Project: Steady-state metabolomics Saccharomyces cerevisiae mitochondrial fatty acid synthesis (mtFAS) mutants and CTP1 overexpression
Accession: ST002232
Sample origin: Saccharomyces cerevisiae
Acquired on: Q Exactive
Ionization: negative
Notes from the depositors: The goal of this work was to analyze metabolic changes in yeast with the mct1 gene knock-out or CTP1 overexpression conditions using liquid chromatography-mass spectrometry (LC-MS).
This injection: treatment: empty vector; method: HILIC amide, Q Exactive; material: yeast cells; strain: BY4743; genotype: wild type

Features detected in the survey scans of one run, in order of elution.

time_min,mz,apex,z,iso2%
11.18,474.146,4.3e6,-,-
11.19,71.014,1.4e7,1,-
11.19,113.025,3.8e6,-,-
11.19,344.017,1.3e7,-,-
11.20,287.049,5.2e6,1,-
11.20,132.026,1.3e7,-,-
11.20,320.987,5.5e6,-,-
11.20,345.014,4.7e6,-,-
11.21,343.019,1.2e7,-,-
11.21,321.985,9.1e6,-,-
11.22,113.025,3.9e6,-,-
11.23,134.035,6.3e6,-,-
11.24,102.056,1.6e7,-,-
11.24,293.099,8.1e6,1,-
11.24,203.068,4.0e6,1,-
11.28,274.961,6.0e6,1,-
11.28,85.030,4.0e6,-,-
11.29,158.010,1.3e7,-,-
11.31,132.026,1.0e7,-,-
11.31,85.030,3.6e6,-,-
11.32,132.026,8.2e6,-,-
11.34,157.026,6.4e6,1,-
11.35,217.083,6.1e6,-,-
11.35,383.114,3.7e6,-,-
11.38,307.115,6.7e6,-,-
11.39,365.051,6.1e6,-,-
11.39,242.080,1.9e7,-,-
11.40,316.116,5.8e6,-,-
11.45,291.092,5.4e6,-,-
11.45,310.103,3.6e6,-,-
11.49,272.078,4.0e6,-,-
11.49,522.098,3.8e6,1,-
11.52,114.020,4.7e6,-,-
11.53,133.015,1.2e7,1,-
11.54,175.061,1.1e7,1,-
11.55,130.088,4.9e6,-,-
11.58,93.046,5.3e6,-,-
11.59,137.036,5.0e6,-,-
11.60,131.083,1.2e7,1,-
11.60,496.179,1.0e7,1,5
